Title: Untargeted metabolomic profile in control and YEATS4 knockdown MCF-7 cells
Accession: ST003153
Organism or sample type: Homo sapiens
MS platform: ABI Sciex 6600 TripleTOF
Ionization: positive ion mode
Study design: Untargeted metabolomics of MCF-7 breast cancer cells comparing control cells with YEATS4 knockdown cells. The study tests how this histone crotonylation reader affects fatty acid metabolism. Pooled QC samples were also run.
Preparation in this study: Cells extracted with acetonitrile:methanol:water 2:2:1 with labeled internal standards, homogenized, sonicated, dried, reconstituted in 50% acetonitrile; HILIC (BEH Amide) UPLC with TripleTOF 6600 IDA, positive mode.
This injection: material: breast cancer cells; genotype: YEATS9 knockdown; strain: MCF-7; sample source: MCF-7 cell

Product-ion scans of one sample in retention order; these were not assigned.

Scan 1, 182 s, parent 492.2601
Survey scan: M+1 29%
431.209	100
433.237	81
184.082	41
449.215	21
136.931	14
185.088	14
415.253	14
97.113	7
101.089	7
122.067	7
147.843	7
192.955	7
217.159	7
236.001	7
254.023	7
266.130	7
313.291	7
318.020	7
329.663	7
375.152	7
391.237	7
392.369	7
393.182	7
398.321	7
413.714	7
432.330	7
436.228	7
476.294	7
483.545	7
489.689	7
359.128	6
360.055	6
360.301	6
363.193	6
363.662	6
364.313	6

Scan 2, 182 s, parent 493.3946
184.078	100
432.205	33
431.197	19
450.229	10
91.013	5
111.059	5
125.007	5
322.732	5
328.743	5
339.304	5
344.661	5
385.109	5
429.122	5
433.216	5
449.233	5
481.316	5
310.350	4
317.301	4
324.033	4
325.109	4
325.804	4
347.668	4
349.415	4
350.390	4
350.975	4
352.268	4
353.306	4
356.292	4
357.303	4
358.950	4
360.237	4
363.003	4
363.104	4
363.391	4
367.265	4
369.801	4

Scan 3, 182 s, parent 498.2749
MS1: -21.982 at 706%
437.224	100
498.276	100
184.087	40
455.228	40
130.986	20
167.983	20
247.989	20
281.189	20
299.020	20
306.111	20
329.816	20
432.199	20
438.097	20
488.229	20
490.178	20
493.182	20
493.363	20
327.114	17
328.687	17
330.051	17
333.938	17
335.268	17
335.746	17
336.965	17
337.262	17
365.715	17
380.690	17
380.994	17
381.367	17
388.683	17
389.138	17
390.014	17
391.073	17
392.291	17
393.913	17
396.377	17

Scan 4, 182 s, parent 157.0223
74.933	100
98.976	100
130.074	60
54.989	40
57.930	20
71.953	20
95.059	20
103.055	20
123.105	20
151.049	20
42.068	17
42.910	17
44.038	17
49.908	17
50.987	17
51.920	17
56.003	17
60.059	17
67.910	17
68.988	17
70.968	17
77.049	17
80.059	17
84.011	17
111.068	17
112.057	17
114.032	17
116.878	17
118.860	17
119.974	17
120.925	17
126.844	17
127.994	17
138.966	17
140.070	17
141.107	17

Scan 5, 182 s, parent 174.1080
130.068	100
157.079	24
86.098	8
146.066	8
74.934	6
98.976	6
117.061	6
156.076	6
41.039	3
43.019	3
44.050	3
45.047	3
78.046	3
83.052	3
84.045	3
103.041	3
118.063	3
129.066	3
140.065	3
145.072	3
147.063	3
162.913	3
172.040	3
41.965	2
45.975	2
54.985	2
57.068	2
63.952	2
132.995	2
133.896	2
134.124	2
134.834	2
135.164	2
140.918	2
142.113	2
142.934	2

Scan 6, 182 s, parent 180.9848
98.978	100
54.987	10
71.955	4

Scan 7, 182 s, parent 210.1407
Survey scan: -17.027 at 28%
98.979	100
88.078	27
70.066	26
106.089	23
54.988	7
57.035	7
59.051	7
41.042	5
42.032	5
45.038	5
68.053	5
71.953	5
74.062	5
115.961	5
116.991	5
118.092	5
154.128	5
44.052	2
74.934	2
97.000	2
100.074	2
121.018	2
123.016	2
135.061	2
150.054	2
155.119	2
159.144	2
176.076	2
188.021	2
151.125	2
152.059	2
153.066	2
154.991	2
155.827	2
156.106	2
162.931	2

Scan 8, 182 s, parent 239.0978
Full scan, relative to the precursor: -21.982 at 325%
98.976	100
80.951	8
47.959	4
59.063	4
71.953	4
77.039	4
88.075	4
101.059	4
106.092	4
110.067	4
116.982	4
122.044	4
137.982	4
147.080	4
221.181	4
156.978	3
157.892	3
158.818	3
161.051	3
162.857	3
165.020	3
165.143	3
166.020	3
167.055	3
169.817	3
170.033	3
170.829	3
174.980	3
176.073	3
176.965	3
177.092	3
178.055	3
180.090	3
181.113	3
184.166	3
184.933	3

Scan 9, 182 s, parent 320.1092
188.058	100
98.978	44
174.040	35
72.085	18
52.904	9
73.072	9
116.991	9
159.013	9
175.011	9
244.905	9
249.051	9
258.905	9
281.717	9
220.026	8
221.185	8
221.940	8
222.805	8
223.971	8
224.127	8
226.126	8
226.904	8
227.756	8
229.071	8
230.067	8
231.763	8
232.133	8
234.934	8
236.163	8
239.127	8
240.923	8
241.061	8
242.061	8
242.952	8
244.789	8
245.859	8
246.075	8

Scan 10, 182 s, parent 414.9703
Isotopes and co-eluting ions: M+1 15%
256.975	100
137.857	40
229.158	40
268.101	40
344.977	40
59.062	20
70.072	20
86.103	20
87.086	20
100.049	20
107.090	20
124.103	20
130.069	20
136.067	20
170.059	20
174.042	20
178.930	20
188.073	20
221.026	20
233.036	20
261.812	20
273.004	20
276.919	20
300.760	20
332.933	20
336.352	20
374.040	20
408.485	20
283.248	17
285.252	17
287.033	17
288.853	17
294.746	17
295.149	17
295.755	17
297.094	17

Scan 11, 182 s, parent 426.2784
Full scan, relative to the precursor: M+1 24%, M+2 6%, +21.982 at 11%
285.252	100
44.050	61
62.060	12
254.252	12
81.071	6
109.107	6
211.205	6
57.069	3
69.055	3
95.085	3
99.025	3
111.121	3
136.066	3
139.829	3
155.025	3
170.200	3
180.090	3
216.073	3
256.964	3
287.841	3
298.954	3
365.229	3
366.083	3
381.417	3
271.017	3
284.036	3
284.946	3
288.146	3
290.290	3
312.354	3
318.153	3
322.757	3
323.184	3
324.803	3
324.965	3
325.282	3

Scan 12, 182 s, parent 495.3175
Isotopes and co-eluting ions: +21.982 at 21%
354.292	100
285.252	20
495.319	20
104.115	13
184.080	13
185.076	7
241.187	7
267.069	7
326.858	7
336.703	7
337.792	7
385.454	7
398.257	7
429.166	7
434.197	7
453.411	7
454.692	7
458.894	7
477.329	7
308.082	6
308.938	6
309.094	6
310.311	6
312.064	6
313.110	6
314.038	6
320.766	6
321.892	6
323.963	6
349.008	6
359.427	6
360.704	6
361.911	6
362.663	6
363.705	6
367.701	6

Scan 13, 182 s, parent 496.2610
184.078	100
104.111	77
355.293	41
435.214	24
89.061	16
167.983	16
354.292	16
419.270	16
89.890	8
124.917	8
133.082	8
139.867	8
227.116	8
231.263	8
281.272	8
289.983	8
313.286	8
359.954	8
420.306	8
443.287	8
453.213	8
471.849	8
478.337	8
332.846	7
333.207	7
333.972	7
363.429	7
371.143	7
373.399	7
375.751	7
377.265	7
377.989	7
383.437	7
385.079	7
386.247	7
386.363	7

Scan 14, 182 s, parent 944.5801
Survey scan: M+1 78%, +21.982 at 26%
944.577	100
385.280	43
462.321	33
133.089	22
339.310	22
508.312	22
560.302	22
785.557	22
68.998	11
96.925	11
239.725	11
245.044	11
258.254	11
265.250	11
310.759	11
355.301	11
435.220	11
486.557	11
496.252	11
496.374	11
562.960	11
606.260	11
638.624	11
780.303	11
926.600	11
528.030	9
537.597	9
541.115	9
544.065	9
545.810	9
642.440	9
643.534	9
644.558	9
659.634	9
660.959	9
663.259	9

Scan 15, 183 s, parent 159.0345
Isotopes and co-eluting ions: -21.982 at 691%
98.978	100
54.988	47
56.968	35
131.076	35
71.955	24
76.929	24
130.069	24
56.050	12
58.035	12
82.056	12
85.065	12
91.056	12
95.065	12
104.059	12
113.940	12
115.053	12
117.049	12
123.986	12
41.040	10
42.037	10
43.019	10
48.954	10
52.014	10
58.951	10
59.075	10
60.033	10
100.983	10
102.093	10
103.141	10
105.070	10
107.119	10
109.016	10
111.053	10
112.954	10
114.078	10
116.032	10

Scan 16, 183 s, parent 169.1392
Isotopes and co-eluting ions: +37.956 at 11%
96.047	100
81.047	25
54.043	17
57.072	17
68.062	17
95.066	17
98.052	17
109.080	17
123.071	17
134.063	17
151.068	17
55.053	8
67.059	8
69.040	8
74.938	8
78.036	8
79.059	8
85.052	8
94.075	8
107.063	8
110.101	8
111.080	8
122.061	8
152.192	8
115.941	7
117.014	7
119.977	7
120.925	7
121.854	7
124.053	7
126.133	7
128.002	7
130.866	7
137.933	7
140.818	7
142.066	7

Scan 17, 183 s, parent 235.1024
192.167	100
111.053	67
179.110	67
40.990	33
43.055	33
69.069	33
70.027	33
82.030	33
86.094	33
98.979	33
127.102	33
134.060	33
136.066	33
155.075	33
156.078	33
162.162	33
184.874	33
216.162	33
217.957	33
220.944	33
48.932	29
53.977	29
55.049	29
55.928	29
158.971	29
160.061	29
161.145	29
162.836	29
162.938	29
166.799	29
171.079	29
172.092	29
173.083	29
174.005	29
175.008	29
176.155	29

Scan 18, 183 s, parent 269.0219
136.064	100
137.069	82
57.034	3
119.038	2

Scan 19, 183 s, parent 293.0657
98.976	100
183.002	78
136.067	60
137.061	51
110.979	30
114.978	20
159.004	20
55.027	10
60.059	10
101.061	10
125.005	10
132.147	10
143.003	10
161.029	10
171.011	10
197.014	10
201.022	10
210.880	10
233.025	10
249.142	10
252.000	10
265.092	10
269.119	10
282.751	10
190.789	9
194.166	9
194.765	9
196.903	9
199.102	9
203.120	9
203.818	9
205.916	9
206.170	9
208.938	9
209.127	9
209.255	9

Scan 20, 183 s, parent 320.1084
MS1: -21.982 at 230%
188.061	100
174.046	52
291.033	10
59.060	5
98.976	5
136.066	5
156.043	5
157.026	5
163.946	5
168.149	5
175.011	5
187.226	5
203.054	5
251.913	5
274.094	5
293.233	5
201.852	4
204.876	4
207.854	4
209.863	4
212.012	4
215.002	4
217.905	4
219.104	4
220.980	4
221.183	4
224.156	4
227.010	4
227.226	4
232.961	4
237.987	4
239.971	4
241.000	4
241.255	4
243.129	4
243.912	4

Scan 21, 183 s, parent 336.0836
120.085	100
235.960	100
102.976	50
111.032	50
148.904	50
155.107	50
174.801	50
221.787	50
234.919	50
302.151	50
220.195	43
223.868	43
227.036	43
227.777	43
230.061	43
233.124	43
238.994	43
240.971	43
244.793	43
245.110	43
245.878	43
248.007	43
249.044	43
249.988	43
251.124	43
252.961	43
253.227	43
253.768	43
255.841	43
256.086	43
258.302	43
259.829	43
260.314	43
261.160	43
262.069	43
263.929	43

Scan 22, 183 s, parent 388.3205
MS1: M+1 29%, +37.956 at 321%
129.058	100
85.030	22
57.069	16
71.089	16
101.059	16
59.062	11
111.052	11
41.040	5
45.036	5
83.116	5
87.030	5
89.055	5
92.883	5
94.017	5
97.103	5
109.104	5
110.143	5
133.097	5
137.054	5
147.077	5
163.926	5
170.082	5
188.061	5
191.189	5
245.196	5
252.179	5
293.175	5
296.234	5
296.854	5
298.845	5
309.687	5
311.232	5
350.938	5
52.951	5
299.059	5
299.314	5

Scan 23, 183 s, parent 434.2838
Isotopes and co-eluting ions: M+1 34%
59.060	100
129.058	100
44.052	50
55.049	50
71.086	50
101.064	50
126.931	50
184.070	50
219.174	50
226.921	50
252.168	50
256.942	50
258.275	50
289.962	50
321.945	50
322.235	50
330.764	50
333.153	50
334.910	50
385.805	50
388.335	50
292.701	43
293.062	43
293.209	43
294.765	43
318.936	43
319.707	43
320.049	43
321.708	43
323.742	43
325.842	43
325.949	43
326.086	43
327.875	43
328.677	43
331.023	43

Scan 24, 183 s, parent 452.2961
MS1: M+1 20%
311.272	100
44.050	49
62.061	14
280.273	8
216.071	5
155.011	3
237.229	3
109.104	2
198.056	2

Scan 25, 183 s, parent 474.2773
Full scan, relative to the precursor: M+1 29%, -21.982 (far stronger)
431.233	100
311.275	92
413.220	20
474.279	20
62.063	13
219.220	13
237.227	13
391.229	13
67.962	7
89.063	7
142.035	7
173.028	7
198.060	7
198.815	7
200.988	7
243.035	7
256.948	7
280.287	7
333.302	7
350.909	7
351.278	7
429.926	7
291.054	6
291.762	6
292.165	6
295.130	6
298.187	6
298.347	6
298.947	6
299.803	6
304.133	6
304.324	6
334.733	6
340.071	6
341.997	6
342.748	6

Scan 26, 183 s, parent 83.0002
42.036	100
41.015	4
66.041	4
44.064	4
45.946	4
46.072	4
46.969	4
48.028	4
52.912	4
53.936	4
54.932	4
56.997	4
60.980	4
63.039	4
68.948	4
69.056	4
70.936	4
74.088	4
76.023	4

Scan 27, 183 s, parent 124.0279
42.034	100
83.000	14
81.054	5
111.009	4
79.039	2
80.049	2

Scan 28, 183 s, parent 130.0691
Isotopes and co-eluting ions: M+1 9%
77.041	100
130.071	99
103.054	60
128.053	27
70.070	21
53.041	16
43.055	11
102.052	11
105.049	11
41.040	5
51.027	5
56.054	5
57.034	5
73.989	5
78.040	5
83.035	5
84.046	5
110.989	5
41.959	5
44.052	5
46.030	5
54.897	5
62.905	5
64.029	5
65.976	5
67.057	5
69.053	5
71.049	5
72.938	5
73.053	5
79.951	5
81.913	5
98.118	5
99.861	5
101.041	5
101.849	5

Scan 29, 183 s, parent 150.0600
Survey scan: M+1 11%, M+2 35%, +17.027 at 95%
94.066	100
67.058	70
53.039	54
65.041	40
122.065	40
60.991	27
77.037	27
79.056	27
81.036	27
88.078	27
93.060	27
103.060	27
104.051	27
106.069	27
41.041	13
41.964	13
45.033	13
56.054	13
66.044	13
87.012	13
88.988	13
95.055	13
105.051	13
130.072	13
148.019	13
43.056	11
59.048	11
59.940	11
68.050	11
69.913	11
96.054	11
108.972	11
109.080	11
111.134	11
115.109	11
118.836	11

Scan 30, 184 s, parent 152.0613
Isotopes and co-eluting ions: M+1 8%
107.052	100
110.036	100
135.032	75
59.049	50
55.018	25
56.052	25
67.055	25
80.059	25
82.929	25
92.025	25
134.049	25
152.062	25
40.995	21
42.034	21
44.053	21
45.035	21
46.064	21
51.000	21
53.959	21
55.897	21
57.033	21
58.073	21
60.993	21
63.899	21
64.948	21
95.065	21
98.862	21
101.007	21
106.066	21
108.081	21
113.855	21
115.101	21
115.914	21
117.058	21
119.039	21
121.080	21

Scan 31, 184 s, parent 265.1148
136.066	100
82.030	17
178.079	11
148.065	6
112.040	6
217.090	5
229.092	3
122.076	2
177.066	2
223.988	2

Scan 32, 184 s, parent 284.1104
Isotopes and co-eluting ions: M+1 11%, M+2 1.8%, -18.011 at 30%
136.067	100
148.063	5
266.098	3

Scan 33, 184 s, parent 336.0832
166.078	100
152.068	30
98.983	20
120.077	20
44.992	10
89.062	10
110.041	10
116.053	10
135.030	10
154.916	10
155.065	10
190.882	10
234.914	10
245.816	10
256.973	10
295.079	10
298.143	10
203.992	9
204.776	9
206.834	9
208.000	9
214.961	9
216.180	9
223.874	9
225.178	9
225.792	9
229.041	9
229.845	9
236.269	9
236.946	9
237.054	9
238.812	9
240.114	9
246.079	9
247.032	9
248.991	9

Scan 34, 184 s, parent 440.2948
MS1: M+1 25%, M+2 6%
256.977	100
44.049	60
104.112	60
184.083	60
86.098	40
155.012	40
299.275	40
76.071	20
98.986	20
109.105	20
225.228	20
246.213	20
268.275	20
387.133	20
422.282	20
422.724	20
278.248	17
281.045	17
281.738	17
286.324	17
294.760	17
300.158	17
300.926	17
303.694	17
304.076	17
305.148	17
305.954	17
312.702	17
318.742	17
319.925	17
323.859	17
328.068	17
328.266	17
330.123	17
330.900	17
332.036	17

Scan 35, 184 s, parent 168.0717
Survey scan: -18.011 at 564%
94.067	100
150.062	97
122.061	73
67.057	27
106.069	23
123.067	18
53.038	14
54.987	14
65.040	14
77.039	14
98.980	14
107.070	14
151.059	14
42.036	9
45.034	9
68.059	9
71.956	9
79.055	9
95.055	9
109.085	9
41.039	5
56.967	5
78.042	5
80.036	5
81.054	5
84.997	5
93.062	5
96.059	5
103.982	5
113.982	5
125.106	5
148.039	5
118.089	4
118.882	4
120.145	4
124.048	4

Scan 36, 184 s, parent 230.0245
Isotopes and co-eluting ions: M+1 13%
82.984	100
124.012	100
45.922	50
84.083	50
93.050	50
98.975	50
106.970	50
126.095	50
126.969	50
142.019	50
146.923	50
155.923	50
210.235	50
136.080	43
141.038	43
143.124	43
145.130	43
149.819	43
150.060	43
152.092	43
153.099	43
154.935	43
155.126	43
163.863	43
165.092	43
166.125	43
169.012	43
169.958	43
173.947	43
184.061	43
185.126	43
188.995	43
189.893	43
190.856	43
193.217	43
193.962	43

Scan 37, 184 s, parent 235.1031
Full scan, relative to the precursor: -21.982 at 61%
82.029	100
93.073	100
98.982	100
40.960	50
64.057	50
69.072	50
77.935	50
83.053	50
86.094	50
107.087	50
113.880	50
118.043	50
128.074	50
136.067	50
156.078	50
179.084	50
217.057	50
47.926	43
166.979	43
167.859	43
168.131	43
170.062	43
173.085	43
174.883	43
176.143	43
177.850	43
180.156	43
181.880	43
182.079	43
185.932	43
187.942	43
188.115	43
188.978	43
190.831	43
191.163	43
192.198	43

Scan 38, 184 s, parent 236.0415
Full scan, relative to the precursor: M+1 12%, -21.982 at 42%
123.069	100
136.115	100
177.146	100
43.015	50
59.050	50
62.983	50
87.043	50
120.089	50
124.041	50
151.073	50
165.074	50
193.147	50
150.131	43
151.924	43
152.073	43
156.124	43
157.066	43
160.078	43
162.128	43
164.057	43
167.210	43
168.070	43
173.079	43
174.100	43
176.907	43
178.977	43
179.873	43
180.856	43
181.098	43
184.916	43
191.877	43
209.220	43
209.905	43
210.113	43
212.176	43
217.907	43

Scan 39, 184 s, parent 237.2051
125.074	100
46.065	14
80.053	14
127.111	9
83.063	5
98.067	5
98.979	5
107.074	5
108.048	5
120.084	5
123.067	5
161.072	5
163.035	5
174.935	5
175.134	5
177.135	5
181.147	5
151.133	4
153.945	4
155.007	4
156.948	4
162.060	4
163.187	4
164.079	4
174.062	4
175.901	4
178.100	4
179.208	4
180.020	4
180.803	4
183.135	4
184.020	4
188.835	4
191.156	4
193.913	4
220.149	4

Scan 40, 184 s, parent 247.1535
146.066	100
136.069	72
60.082	41
118.068	31
104.996	20
119.043	20
170.064	20
188.077	20
58.067	10
83.089	10
84.053	10
112.045	10
121.077	10
125.077	10
132.068	10
142.043	10
144.100	10
172.887	10
176.026	10
201.116	10
239.059	10
160.974	9
161.813	9
162.079	9
162.823	9
163.121	9
163.798	9
163.951	9
165.000	9
167.124	9
170.207	9
170.991	9
171.905	9
174.088	9
177.785	9
178.104	9
